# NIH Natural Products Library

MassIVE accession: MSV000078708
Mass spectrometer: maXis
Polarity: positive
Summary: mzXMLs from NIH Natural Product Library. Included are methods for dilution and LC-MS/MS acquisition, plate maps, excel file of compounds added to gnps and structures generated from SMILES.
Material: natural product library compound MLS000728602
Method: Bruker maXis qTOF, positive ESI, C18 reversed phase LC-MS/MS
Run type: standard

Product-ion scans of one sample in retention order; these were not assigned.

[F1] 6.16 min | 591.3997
121.1218, 18.3
249.1207, 9.8
287.9362, 8.1
289.1770, 11.4
291.1195, 16.3
306.8491, 14.2
319.1338, 15.9
322.8637, 12.6
355.0040, 11.0
359.1674, 11.0
365.1366, 17.9
366.1528, 12.6
371.1358, 13.4
371.1627, 14.2
374.1326, 13.8
376.8400, 11.8
409.9489, 15.0
429.6644, 23.6
448.7966, 7.3
519.7737, 11.8
527.2009, 9.4
546.1224, 14.2
577.1558, 14.6
588.0752, 4.1
589.4330, 14.6
591.4047, 100.0

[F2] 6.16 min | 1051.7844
132.9359, 14.4
158.9675, 11.8
250.1238, 10.9
256.1371, 10.9
268.1496, 12.6
283.9044, 11.5
324.1667, 14.1
357.1313, 13.2
371.1563, 14.4
376.1642, 10.6
387.1991, 10.6
394.7867, 13.5
405.0553, 15.3
417.1370, 10.6
432.2138, 9.7
433.2238, 9.7
460.8126, 10.3
534.1561, 15.0
537.3956, 100.0
537.7155, 11.2
538.4048, 25.3
539.3912, 48.5
540.3702, 11.5
540.4164, 10.3
638.7380, 12.4
719.3292, 16.2
725.3524, 13.5
845.2862, 14.4

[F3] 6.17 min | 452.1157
114.9764, 9.2
176.9629, 7.8
190.9489, 9.1
231.8483, 6.9
247.9407, 8.1
273.0489, 8.8
276.0496, 16.2
287.0673, 11.6
288.0713, 100.0
289.0765, 16.7
289.3256, 8.1
290.0696, 7.3
308.0192, 32.2
309.0244, 10.5
310.0135, 12.5
323.0400, 70.3
324.0517, 17.0
325.0382, 24.8
341.0498, 62.8
342.0542, 15.8
342.9723, 8.4
350.0468, 7.8
351.0320, 15.0
352.0393, 8.3
363.0778, 7.3
364.1594, 8.1
369.0495, 10.6
387.1506, 10.0

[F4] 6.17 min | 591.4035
107.9692, 73.2
134.9073, 60.7
158.9673, 62.5
208.1085, 57.2
230.8946, 100.0
299.1164, 51.8
300.8572, 55.4
322.2378, 83.9
357.1504, 73.2
363.0437, 75.0
365.1438, 80.4
371.1638, 73.2
374.9911, 51.8
377.2255, 71.4
397.7299, 50.0
399.2993, 94.7
402.0243, 50.0
440.4865, 44.7
477.2600, 66.1
483.1173, 62.5
509.3487, 87.5
525.2872, 60.7
533.3600, 92.9
537.3849, 66.1
554.2026, 75.0
554.3759, 85.7
589.4171, 53.6
589.8182, 57.2

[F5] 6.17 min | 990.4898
135.0044, 17.5
161.0443, 20.6
304.9759, 15.8
369.2016, 15.4
371.1634, 18.9
372.1675, 23.2
377.4619, 18.4
412.1597, 17.1
430.2252, 15.4
433.8201, 18.0
438.6546, 16.2
453.1792, 15.4
473.1037, 18.0
474.0991, 100.0
475.0872, 30.3
475.1141, 42.6
476.0975, 96.0
477.0900, 28.5
477.0966, 39.0
526.2045, 14.5
537.3887, 80.3
538.4051, 37.7
539.3984, 14.5
553.4017, 18.0
607.3967, 21.9
637.1287, 19.7
649.8362, 14.9
918.6085, 16.7

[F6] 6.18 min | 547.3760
140.0693, 18.2
246.1227, 10.6
254.8293, 11.8
351.1329, 13.9
357.1594, 10.0
357.8593, 3.9
365.1476, 10.0
365.2199, 11.8
371.1737, 11.5
400.1349, 11.2
410.4604, 11.8
433.2772, 12.1
441.2262, 13.6
443.1598, 8.2
445.2529, 15.1
450.1886, 1.5
475.1969, 9.7
482.4482, 4.2
504.5985, 4.8
523.8558, 4.2
540.4667, 2.7
542.1569, 7.3
544.2208, 10.3
545.3035, 4.2
545.3812, 9.7
547.3833, 100.0

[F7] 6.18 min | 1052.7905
153.1125, 6.2
180.1009, 8.2
262.1022, 7.2
263.1214, 5.5
291.1090, 7.9
322.1270, 7.2
330.8695, 6.4
357.1368, 7.2
366.1523, 6.7
371.1629, 9.0
372.1714, 6.0
373.1703, 5.7
406.2895, 8.0
432.2122, 7.4
434.2430, 12.5
440.8667, 8.2
483.4367, 7.2
532.9142, 5.9
537.3931, 100.0
538.3994, 25.1
539.3970, 9.2
585.1196, 6.2
656.0247, 5.5
671.7687, 5.9
696.3533, 8.9
739.3552, 5.7
750.3001, 9.5
895.3466, 7.0

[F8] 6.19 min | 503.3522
141.0179, 13.3
161.0797, 14.1
182.9622, 11.6
188.9055, 12.0
197.8194, 2.0
205.9922, 13.7
222.0177, 12.5
284.9011, 8.4
311.9883, 18.9
321.1313, 14.1
344.0791, 2.0
363.0780, 10.4
384.1501, 14.1
386.9091, 6.0
391.0267, 12.0
397.1191, 11.6
434.3138, 13.7
437.1638, 10.0
437.1971, 10.4
438.2339, 13.3
440.1401, 18.9
499.5327, 13.3
503.3573, 100.0

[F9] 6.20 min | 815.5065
202.0294, 18.8
227.0309, 14.1
265.1173, 21.3
301.0715, 9.7
305.1638, 14.8
327.1116, 17.3
333.1435, 16.6
347.1836, 11.9
369.1942, 11.9
371.1650, 13.7
389.1241, 13.4
423.9242, 10.1
431.3573, 9.7
439.1594, 13.4
445.3204, 16.6
471.0455, 13.0
474.2692, 17.0
478.0911, 12.6
527.8314, 14.1
537.3841, 16.6
628.3578, 16.6
689.3232, 11.6
697.3362, 13.4
718.0535, 13.7
764.3053, 10.8
813.5552, 12.3
813.8618, 10.5
815.5177, 100.0

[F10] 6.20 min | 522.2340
95.0110, 36.1
109.1097, 29.6
123.1100, 39.8
140.9683, 36.1
175.1329, 30.6
179.8820, 46.3
233.0683, 41.7
261.1076, 34.3
275.1133, 47.2
301.0093, 43.5
308.2241, 55.6
322.9315, 44.4
344.2342, 41.7
363.1096, 30.6
363.1538, 40.7
377.1257, 30.6
378.1424, 33.3
392.2359, 28.7
393.1693, 87.1
394.1655, 100.0
406.1935, 33.3
411.1621, 54.6
412.1726, 51.9
413.1667, 38.0
420.1666, 75.0
422.1639, 30.6
437.8049, 29.6
455.2069, 28.7

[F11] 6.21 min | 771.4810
155.0668, 20.1
156.9437, 25.7
164.9294, 19.6
177.0980, 27.4
214.2634, 19.0
226.9409, 25.1
261.1398, 28.5
287.1429, 24.0
292.2377, 21.2
320.1335, 18.4
352.8658, 25.7
357.1483, 18.4
358.1307, 20.1
365.1326, 23.5
371.1356, 21.2
371.1684, 19.0
372.1486, 17.3
428.1143, 20.1
447.1367, 24.0
507.2893, 22.9
532.2302, 29.1
594.0507, 22.4
635.5626, 22.9
685.3624, 25.1
687.3442, 19.0
714.3198, 22.4
733.4146, 23.5
771.4858, 100.0

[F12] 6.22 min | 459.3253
105.0729, 82.1
125.1322, 70.2
128.9502, 79.1
131.0835, 61.2
155.0940, 44.8
201.0037, 71.6
222.9408, 76.1
245.1250, 7.5
291.1226, 38.8
315.1884, 65.7
325.7953, 74.7
339.2376, 76.1
339.3256, 67.2
353.1423, 64.2
358.3038, 61.2
371.1606, 100.0
372.1714, 85.1
379.1109, 44.8
381.1287, 68.7
427.3197, 46.3
457.3579, 35.8

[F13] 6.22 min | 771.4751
172.0829, 10.6
244.9910, 12.6
257.1348, 10.6
261.1139, 15.4
279.9207, 16.0
287.1630, 10.0
327.9363, 11.7
358.1569, 10.9
401.1628, 11.1
451.0717, 14.6
482.8330, 13.1
507.2756, 14.9
517.3484, 11.4
523.2229, 10.0
527.6482, 9.4
536.0155, 10.9
548.1469, 12.6
560.6591, 10.3
561.1022, 10.3
573.0408, 10.6
577.3846, 11.7
579.2615, 11.4
581.7112, 11.1
586.3575, 10.0
612.0901, 10.0
667.8026, 10.0
702.9919, 9.7
771.4820, 100.0

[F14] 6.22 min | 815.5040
135.0044, 18.5
199.1541, 16.6
219.1591, 17.1
226.9468, 14.7
296.9586, 14.2
327.6552, 19.0
347.1723, 18.5
371.1602, 37.5
371.2543, 17.1
409.0785, 18.0
421.2523, 16.1
450.8561, 15.2
457.1026, 20.4
489.8557, 15.2
509.7845, 17.1
523.2775, 18.5
525.1732, 23.2
535.1312, 17.1
537.3959, 79.2
538.3865, 26.5
538.3954, 17.1
538.4108, 33.6
539.3984, 14.2
542.2587, 15.6
559.0579, 15.2
587.7271, 13.7
657.2546, 27.5
815.5140, 100.0

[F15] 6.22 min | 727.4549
158.9654, 17.0
215.0973, 14.9
225.0558, 12.5
226.9708, 15.2
228.1417, 11.3
243.9330, 11.0
260.1371, 9.2
291.0921, 11.9
303.1331, 9.8
307.1591, 12.8
372.1637, 10.4
375.2070, 13.1
379.2155, 12.2
384.9500, 11.9
399.1681, 11.3
442.8749, 14.9
463.2292, 9.8
466.7915, 15.2
477.2252, 9.8
479.2578, 10.4
507.1501, 14.0
516.9230, 12.5
537.3896, 10.4
626.3436, 14.3
643.3481, 12.5
649.4456, 13.4
709.2644, 14.9
727.4572, 100.0

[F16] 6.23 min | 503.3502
137.0215, 57.6
154.9974, 56.1
155.1015, 83.3
193.9973, 60.6
214.9222, 65.2
217.0252, 43.9
222.0206, 60.6
231.9422, 54.5
246.1169, 42.4
249.9568, 53.0
304.8786, 63.6
309.0211, 62.1
311.0291, 53.0
357.0202, 56.1
366.1371, 51.5
369.1404, 57.6
371.1617, 74.2
373.1512, 48.5
383.1090, 74.2
386.1967, 56.1
398.1190, 39.4
401.1787, 51.5
411.3520, 57.6
413.1624, 84.9
419.3345, 71.2
437.1886, 39.4
488.2492, 40.9
503.3465, 100.0

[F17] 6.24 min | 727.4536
155.0692, 7.8
156.0721, 7.3
172.0908, 6.7
199.1007, 7.1
218.1026, 8.1
232.0908, 7.0
243.1417, 5.4
243.9361, 6.7
287.1461, 7.9
315.1601, 5.7
337.9119, 6.4
360.2088, 5.1
371.1469, 6.4
371.9986, 8.7
375.1972, 5.3
375.9283, 6.4
387.0968, 6.5
399.1711, 5.6
406.9276, 5.1
425.3307, 7.1
629.9050, 6.4
641.3469, 8.2
641.4111, 5.3
642.3515, 6.5
669.7533, 5.4
715.9268, 6.0
723.5087, 5.9
727.4553, 100.0

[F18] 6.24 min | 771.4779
96.9628, 21.7
185.0843, 31.7
200.1130, 16.7
216.9226, 16.7
287.1360, 28.9
323.8475, 20.6
346.8979, 22.2
373.1627, 21.1
391.1800, 23.3
393.4625, 22.2
416.1534, 36.7
442.8288, 17.8
443.2184, 25.0
524.3069, 20.0
537.3954, 18.3
539.4123, 17.8
544.6251, 20.6
551.7548, 17.2
560.7392, 22.8
591.3563, 26.1
595.2783, 20.0
646.0973, 22.2
676.0778, 24.4
683.3110, 21.1
687.4012, 17.2
724.2638, 17.2
734.2175, 23.9
771.4784, 100.0

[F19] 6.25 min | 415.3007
175.9291, 88.0
181.0905, 100.0
228.7644, 10.0
231.0459, 62.0
242.0931, 82.0
245.9421, 24.0
253.8738, 34.0
277.0411, 38.0
283.2472, 58.0
295.0649, 76.0
306.0195, 10.0
371.1584, 56.0
372.1368, 52.0
372.1657, 76.0
391.1682, 66.0

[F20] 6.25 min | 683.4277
107.0673, 7.2
111.0454, 10.0
127.0430, 11.0
129.9851, 7.2
155.0618, 8.7
185.1113, 12.5
244.1289, 7.0
257.0677, 8.7
289.0785, 7.6
315.1824, 8.1
335.2281, 8.9
348.1631, 10.6
357.1406, 7.9
371.1673, 12.1
405.1710, 22.9
406.2855, 7.6
426.8713, 7.2
435.2374, 13.0
437.1719, 10.2
492.2196, 8.3
537.4008, 7.4
552.1149, 8.3
557.2878, 7.9
597.3332, 13.4
605.4215, 7.9
680.7174, 7.2
681.9019, 9.1
683.4327, 100.0

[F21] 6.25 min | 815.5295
301.1449, 7.1
371.1654, 7.2
537.3933, 100.0
538.3981, 19.8
539.3964, 11.1
540.4048, 4.5

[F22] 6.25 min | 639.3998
111.0433, 10.2
135.0044, 9.7
142.0644, 13.2
159.0903, 11.8
178.9089, 13.4
199.0935, 10.8
243.1534, 11.8
257.1188, 11.3
261.1268, 11.0
284.1422, 10.8
302.9044, 10.2
305.8663, 9.7
359.1406, 11.8
361.1886, 22.0
365.1277, 16.9
372.7130, 9.7
389.1946, 9.9
401.2624, 11.6
404.4983, 15.3
431.3488, 11.3
466.3443, 10.5
478.4260, 9.7
549.1725, 10.5
553.3217, 12.4
603.3273, 11.0
617.1378, 10.8
637.4453, 13.4
639.4050, 100.0

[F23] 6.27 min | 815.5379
301.1462, 4.9
369.2139, 4.7
537.3962, 100.0
538.3998, 49.0
539.3937, 14.7

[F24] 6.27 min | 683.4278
127.0386, 8.2
139.0631, 5.9
140.0836, 5.1
155.0719, 5.0
171.0631, 5.5
183.0997, 5.9
185.0710, 5.2
220.9427, 5.9
259.1465, 5.2
284.3339, 6.0
347.1727, 6.2
403.2269, 7.0
404.3187, 5.5
419.1914, 6.1
420.1628, 5.4
487.1378, 5.1
494.3775, 7.7
557.3846, 5.7
558.3012, 5.5
573.2512, 6.1
597.3195, 6.2
597.3787, 5.5
598.3111, 5.9
653.1594, 6.6
680.4600, 5.4
681.4693, 5.5
681.5234, 6.2
683.4349, 100.0

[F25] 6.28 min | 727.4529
162.9444, 88.0
199.0251, 82.0
271.1537, 70.0
287.1465, 88.0
301.1352, 96.0
322.9710, 84.0
327.9656, 62.0
339.1629, 82.0
344.2271, 66.0
365.1823, 76.0
366.1490, 74.0
371.1660, 74.0
372.1795, 66.0
379.2470, 88.0
384.2947, 88.0
384.9739, 72.0
388.2769, 94.0
402.1365, 90.0
438.1884, 80.0
448.3204, 66.0
493.8377, 84.0
498.4749, 62.0
505.1447, 100.0
511.2197, 78.0
576.7065, 64.0
622.5396, 80.0
706.8185, 64.0
723.0119, 86.0

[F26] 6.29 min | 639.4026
111.0434, 47.4
127.0701, 53.6
142.0694, 51.5
171.0977, 43.3
200.1048, 46.4
215.0917, 48.5
216.0908, 45.4
231.1006, 45.4
243.1165, 47.4
244.1323, 49.5
256.7172, 43.3
259.1111, 45.4
271.1508, 43.3
288.1490, 42.3
328.8492, 44.3
371.1666, 45.4
375.2006, 73.2
488.3377, 43.3
531.1292, 42.3
553.3052, 100.0
567.5519, 44.3
570.4669, 45.4
577.2180, 45.4
601.3156, 42.3
602.4631, 42.3
603.2743, 55.7
612.0269, 48.5
631.7254, 45.4

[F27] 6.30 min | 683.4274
111.0434, 20.6
140.9613, 18.1
169.0860, 23.0
171.0603, 25.5
199.0897, 17.2
215.0859, 17.7
228.9243, 19.6
229.0990, 18.6
271.1401, 23.5
332.1781, 17.2
347.1742, 17.2
357.1411, 20.6
383.1446, 17.7
405.1808, 26.5
408.2582, 19.6
420.2159, 18.1
429.1448, 18.6
448.8136, 17.2
494.1164, 35.8
531.7578, 18.1
538.4150, 19.6
543.1034, 20.6
573.3370, 21.1
599.3455, 19.1
651.6496, 22.5
679.7995, 23.5
679.9396, 22.1
683.4339, 100.0

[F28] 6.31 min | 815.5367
186.1039, 5.3
203.0551, 6.1
257.9462, 4.4
260.0956, 5.1
285.2473, 5.2
301.1493, 5.5
326.9066, 5.8
369.2133, 4.6
371.1779, 5.8
386.9600, 5.1
435.0608, 5.3
442.6533, 5.1
468.2119, 6.2
475.1842, 4.7
481.2995, 5.0
490.1956, 7.2
517.1315, 5.2
537.0791, 5.5
537.3951, 100.0
538.3995, 44.4
539.4026, 10.8
554.7419, 4.4
555.7502, 5.0
559.3595, 5.1
608.7566, 6.1
731.3088, 5.1
768.9454, 6.1
811.5640, 4.7

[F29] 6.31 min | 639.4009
96.9237, 6.7
158.9699, 6.2
159.1004, 8.4
166.1612, 7.8
171.0623, 7.4
183.0990, 9.6
201.0687, 9.8
205.0050, 6.2
234.9987, 6.2
243.1349, 7.9
259.1143, 10.3
260.1407, 7.3
272.1601, 8.6
287.1530, 6.9
292.9667, 6.6
301.1402, 7.1
331.1811, 6.4
461.6972, 6.9
468.8021, 7.1
479.9076, 6.9
480.0777, 7.4
513.2651, 6.6
524.0248, 6.6
553.2989, 10.5
554.3060, 9.4
559.3878, 6.4
570.3572, 6.4
639.4062, 100.0

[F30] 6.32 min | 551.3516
127.0396, 17.2
155.0602, 11.4
156.0736, 9.8
157.0784, 7.2
171.0585, 7.4
199.0995, 11.4
229.0988, 6.7
258.0718, 8.0
259.0822, 6.8
265.1173, 8.2
272.1010, 6.8
273.1048, 17.9
274.1017, 9.7
274.1272, 8.0
287.1429, 8.7
291.1140, 21.0
303.1437, 10.8
318.1317, 7.7
319.1070, 9.9
345.1469, 7.0
408.7045, 7.0
424.1907, 7.2
425.1750, 11.4
465.2494, 11.5
489.7102, 7.4
497.8127, 18.9
520.2177, 9.4
551.3542, 100.0

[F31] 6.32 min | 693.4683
133.0047, 10.4
158.9573, 14.6
161.0116, 13.0
215.0945, 12.7
295.1058, 15.5
301.1337, 19.0
311.2786, 10.4
371.1588, 14.2
372.1700, 17.7
405.1313, 10.8
413.2598, 12.7
419.1818, 14.2
465.1695, 13.6
487.3352, 13.0
525.0322, 11.7
557.0554, 13.0
568.9654, 9.8
605.0694, 11.1
605.3289, 15.2
629.4360, 15.8
629.4910, 13.9
656.7398, 13.3
677.1862, 9.8
678.2899, 11.7
691.2058, 13.0
691.7920, 12.7
691.8548, 10.4
693.4742, 100.0

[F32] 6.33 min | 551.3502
142.0626, 17.8
155.0632, 29.0
156.0757, 13.6
171.0632, 21.9
199.0938, 12.5
215.0855, 13.9
245.1106, 13.5
246.0887, 11.1
258.0833, 31.7
273.1038, 100.0
274.1103, 16.9
275.1201, 12.5
285.1071, 14.3
287.1468, 11.5
291.1123, 48.1
292.1189, 21.4
301.0983, 16.5
319.1077, 18.1
358.6566, 12.4
389.1400, 11.4
391.1493, 11.0
414.1841, 23.6
425.1629, 14.6
429.1833, 11.0
434.1523, 11.1
465.2469, 18.1
520.2258, 18.5
521.2372, 14.0

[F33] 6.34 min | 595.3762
163.1099, 7.2
171.0664, 7.5
172.0648, 8.5
198.1444, 9.9
203.0662, 7.2
218.0852, 10.3
258.8966, 7.3
259.1048, 7.7
287.1498, 9.1
311.2928, 9.5
317.0926, 7.0
319.1733, 6.6
331.0654, 6.0
336.8155, 7.5
342.8141, 6.2
347.1578, 7.0
352.6940, 7.9
365.2393, 6.2
422.8228, 8.1
469.2592, 7.3
509.2761, 11.8
523.2826, 7.7
535.0719, 6.0
535.9608, 8.3
537.4316, 7.3
567.1772, 6.4
577.1079, 7.7
595.3848, 100.0

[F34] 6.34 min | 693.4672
135.0046, 63.5
182.0911, 41.3
188.1022, 74.6
277.8669, 55.6
285.1936, 42.8
311.2963, 77.8
318.8529, 57.1
343.1385, 81.0
366.2518, 49.2
379.1772, 66.6
388.1787, 38.1
408.8414, 42.8
413.2761, 73.0
418.1539, 58.7
419.1776, 54.0
420.1872, 54.0
427.8305, 47.6
456.8010, 49.2
457.7714, 41.3
496.8853, 54.0
525.2969, 69.8
537.1318, 44.4
537.4040, 50.8
542.0834, 55.6
629.0369, 100.0
667.7107, 54.0
668.3486, 63.5
691.4415, 38.1

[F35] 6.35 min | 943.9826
128.9526, 26.8
179.1408, 22.9
230.9221, 29.3
232.1244, 17.8
269.8732, 26.1
274.9022, 22.9
304.7816, 26.8
346.2980, 24.8
371.1665, 22.3
381.9027, 30.6
383.1523, 19.1
386.1071, 24.2
393.3051, 20.4
424.1621, 19.1
428.1140, 100.0
428.1766, 32.5
429.1165, 26.1
430.1045, 19.8
430.1410, 27.4
431.1107, 24.2
431.2418, 22.9
452.2607, 18.5
537.3905, 27.4
538.4089, 35.0
541.4163, 21.7
557.3469, 17.8
775.3888, 26.1
906.5906, 24.8

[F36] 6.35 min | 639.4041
156.9538, 19.5
215.0800, 15.0
266.2269, 12.4
283.2676, 21.1
285.9975, 14.7
296.3213, 10.2
301.1027, 13.2
319.0946, 12.0
347.1726, 13.9
352.8772, 11.3
357.1485, 11.3
362.1724, 14.3
373.1631, 15.0
375.1789, 11.3
387.7985, 10.9
389.2853, 10.5
419.2209, 13.5
420.2403, 18.4
459.2758, 10.9
475.7920, 14.3
486.1761, 10.5
538.4287, 10.2
539.9307, 10.2
568.7710, 10.2
593.3527, 10.9
595.3420, 12.4
597.3979, 10.5
639.4104, 100.0

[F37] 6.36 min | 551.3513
111.0393, 44.8
155.0571, 43.7
171.0691, 49.4
194.0420, 41.4
199.0984, 40.2
200.1018, 55.2
207.8936, 40.2
213.1057, 49.4
228.0820, 51.7
273.1048, 97.7
274.1110, 44.8
274.7902, 39.1
288.1492, 47.1
291.0756, 47.1
291.1073, 100.0
331.1272, 54.1
371.1744, 56.3
387.2346, 48.3
399.8729, 41.4
414.1728, 72.4
425.2207, 43.7
447.3813, 51.7
466.2463, 44.8
487.9335, 54.1
509.1481, 47.1
521.2231, 41.4
531.0974, 64.4
549.3694, 50.6

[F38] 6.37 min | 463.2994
106.8740, 17.8
112.0546, 10.6
156.0699, 10.9
157.0886, 13.2
168.9981, 11.2
175.0357, 13.5
178.9811, 10.3
186.0863, 21.8
199.0893, 10.3
201.0661, 10.9
207.0393, 16.1
217.0901, 13.8
233.2327, 11.2
243.1197, 11.2
259.0890, 11.8
307.1353, 10.3
314.9593, 14.9
340.7061, 10.1
359.1941, 12.4
365.1331, 11.2
377.2046, 25.0
378.2092, 12.1
383.1604, 11.5
401.1555, 12.1
436.1282, 10.1
440.1448, 12.4
461.1121, 10.9
463.3062, 100.0

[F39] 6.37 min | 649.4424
165.0881, 23.8
207.0107, 28.6
218.9003, 28.6
226.9562, 23.8
243.9583, 33.3
265.9641, 27.8
270.9600, 33.3
302.1745, 27.8
302.9396, 26.2
306.8109, 33.3
322.2098, 37.3
333.2420, 28.6
371.1591, 54.8
409.2161, 27.8
442.9846, 23.8
454.0999, 28.6
464.0357, 26.2
469.9841, 28.6
483.1925, 31.7
485.2028, 28.6
487.8763, 23.8
493.0731, 34.1
520.2280, 27.8
537.4321, 27.0
585.9876, 27.0
591.3187, 33.3
637.4665, 34.9
649.4406, 100.0

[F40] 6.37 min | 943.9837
288.9200, 18.0
330.9497, 18.4
353.2589, 15.2
371.1654, 19.4
374.1752, 20.7
379.9336, 24.0
419.1845, 14.3
428.1161, 100.0
429.1124, 13.4
430.1100, 36.4
431.1225, 16.6
431.4488, 15.7
432.1270, 13.4
432.8390, 13.8
447.1372, 14.7
492.2029, 18.0
496.8235, 20.3
537.4126, 37.8
539.3809, 15.7
540.0005, 18.9
574.1056, 14.7
585.1158, 15.7
656.9037, 17.1
665.0961, 13.8
697.0060, 22.1
707.7346, 13.8
752.9861, 19.4
760.0095, 13.8

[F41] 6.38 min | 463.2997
121.0671, 8.4
123.1189, 8.0
141.0488, 7.5
156.0774, 8.2
181.0131, 6.0
225.0352, 6.9
287.0356, 8.9
325.7096, 5.1
337.1669, 8.4
341.3161, 8.6
347.2433, 4.7
362.3051, 4.6
365.1447, 5.7
366.1643, 5.1
367.6779, 4.4
377.2083, 8.0
382.7942, 2.9
383.1497, 5.7
385.2861, 7.3
393.0724, 6.6
399.2045, 4.0
405.8169, 6.9
419.1687, 12.0
420.1897, 9.9
421.1794, 3.5
435.1483, 6.2
442.1983, 6.2
463.3019, 100.0

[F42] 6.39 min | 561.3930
133.0851, 8.1
135.0069, 7.8
145.0383, 7.0
220.9398, 5.3
288.3316, 4.6
296.9693, 5.6
304.7436, 4.9
312.1714, 5.3
325.1710, 7.0
328.9793, 6.7
330.1102, 7.6
348.3196, 5.7
363.8904, 4.6
371.1537, 6.4
371.2165, 4.9
372.0721, 5.4
376.2145, 5.9
393.2144, 6.2
394.2176, 4.6
399.1886, 4.8
405.1436, 6.2
413.2359, 6.1
419.1803, 5.4
457.1799, 5.9
546.3366, 5.4
558.9129, 6.1
558.9882, 5.4
561.3947, 100.0

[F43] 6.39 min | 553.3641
133.0897, 68.1
155.0631, 38.2
205.0024, 31.9
241.0757, 31.2
247.0987, 53.5
258.0778, 52.1
260.0926, 31.2
273.1017, 87.5
274.1115, 45.8
283.2643, 35.4
285.1029, 33.3
291.1101, 100.0
301.1028, 31.9
313.1850, 34.0
324.8409, 33.3
343.1276, 55.6
376.1411, 31.2
387.1327, 35.4
412.6939, 36.1
414.1913, 61.8
416.1541, 33.3
489.6935, 39.6
495.0903, 34.7
517.1410, 34.7
521.2212, 47.2
539.1774, 31.9
551.2649, 34.7
551.3523, 34.7

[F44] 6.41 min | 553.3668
142.9413, 30.1
218.0764, 29.5
245.0007, 31.8
258.0835, 43.4
269.0597, 31.8
272.0978, 41.0
273.1032, 45.7
279.0976, 27.2
285.1023, 34.7
291.1122, 46.2
294.1361, 29.5
301.0980, 39.3
304.1322, 26.0
314.3836, 27.7
319.0986, 31.2
346.1128, 32.4
346.3202, 27.7
350.8947, 29.5
396.6633, 31.2
409.0226, 29.5
410.1504, 28.3
414.1821, 42.8
447.1706, 26.0
490.6979, 25.4
502.1520, 27.7
504.1610, 30.1
550.6433, 27.7
551.3486, 100.0

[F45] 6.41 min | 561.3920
133.0851, 93.3
220.9397, 55.5
227.8489, 11.1
259.0887, 84.4
269.1740, 75.5
282.2100, 86.6
302.3750, 37.8
339.1610, 71.1
339.9128, 60.0
351.2191, 73.3
357.1485, 26.7
361.9149, 100.0
365.1974, 66.6
371.1598, 82.2
393.2064, 86.6
400.8483, 55.5
412.7625, 33.3
473.3466, 64.4
485.0402, 86.6
492.0259, 71.1
539.2095, 24.4
559.3974, 37.8
559.7034, 75.5

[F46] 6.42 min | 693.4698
113.1464, 92.3
192.1060, 55.8
229.0055, 80.8
234.9896, 55.8
240.9150, 63.5
242.9209, 57.7
319.1164, 78.8
322.8744, 61.6
330.1208, 61.6
349.1558, 94.2
349.1892, 65.4
371.1669, 78.8
372.1603, 63.5
372.2179, 53.9
381.8328, 63.5
383.1484, 84.6
388.2336, 75.0
417.1126, 63.5
456.0951, 61.6
484.1946, 92.3
516.3038, 59.6
537.3994, 94.2
554.6859, 55.8
569.0273, 88.5
583.1577, 67.3
643.3892, 61.6
691.3683, 100.0
691.9074, 65.4

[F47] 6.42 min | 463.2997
130.0760, 84.6
132.0035, 36.5
148.9764, 75.0
162.9418, 69.2
177.9945, 32.7
219.9999, 15.4
227.1540, 71.1
234.9927, 57.7
240.1494, 92.3
272.8600, 61.6
274.1207, 53.8
279.9510, 46.2
292.2038, 17.3
301.0440, 34.6
319.2013, 65.4
327.1874, 59.6
337.0530, 63.5
365.1463, 80.8
383.1562, 55.8
385.1652, 67.3
399.1367, 100.0
403.2108, 44.2
405.2436, 69.2
419.1842, 84.6
435.1813, 55.8

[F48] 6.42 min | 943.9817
201.9164, 22.2
226.9575, 16.3
247.0830, 23.5
278.7967, 15.8
283.3279, 14.5
345.2432, 26.7
350.1941, 14.9
371.1592, 30.3
385.1769, 17.7
391.1371, 21.3
426.4731, 23.1
428.1129, 100.0
429.1092, 45.2
430.1180, 19.9
448.1138, 21.3
526.2279, 15.8
532.6484, 26.7
536.8090, 17.7
537.3895, 30.3
621.3433, 20.8
651.4463, 16.3
713.9904, 22.2
720.6857, 16.7
739.3073, 16.3
796.9344, 16.3
805.8195, 15.4
844.9564, 18.6
941.5834, 26.7

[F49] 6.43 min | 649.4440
158.9599, 9.8
162.0614, 5.8
174.1466, 5.2
174.9381, 5.7
226.9440, 5.2
250.1206, 5.6
295.0652, 4.1
332.8639, 6.0
348.2265, 4.4
374.1363, 5.3
375.2420, 5.3
427.9456, 5.2
435.1521, 5.0
456.9923, 4.8
468.1947, 4.9
489.1075, 5.6
501.0865, 5.4
509.0931, 5.0
537.2008, 4.7
537.4038, 4.4
574.0565, 4.3
584.3885, 4.8
586.8641, 4.1
616.1745, 4.3
631.5701, 4.8
646.9277, 4.3
647.3176, 4.7
649.4478, 100.0

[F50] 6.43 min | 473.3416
177.0451, 13.9
187.0963, 10.1
277.2136, 6.2
282.1732, 9.8
300.1881, 10.9
300.8782, 10.1
315.1603, 12.0
315.1851, 12.8
319.9769, 10.3
337.0748, 9.5
339.1572, 10.3
349.1594, 9.8
355.9082, 3.3
359.2390, 10.6
360.9499, 9.0
385.1885, 11.4
388.1590, 9.8
393.7037, 9.2
401.2029, 7.1
402.2241, 9.5
406.8678, 6.5
411.1626, 9.2
418.8867, 7.9
429.2807, 13.0
457.3029, 9.5
473.3448, 100.0

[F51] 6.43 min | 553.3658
129.9898, 21.1
155.0631, 27.8
158.9624, 22.7
224.8052, 24.2
238.1948, 21.7
257.1605, 21.1
273.1068, 100.0
274.1076, 22.7
283.2608, 23.7
285.0860, 27.3
291.1119, 95.9
292.1135, 33.5
301.0837, 32.5
319.1018, 20.6
327.1981, 21.1
372.1458, 31.4
377.1413, 29.4
386.2009, 20.6
389.2381, 30.9
392.1926, 25.3
409.1472, 20.6
414.1788, 34.5
438.1549, 22.7
520.1923, 30.9
520.2120, 23.2
521.2063, 26.8
532.2120, 23.2
551.3482, 73.7
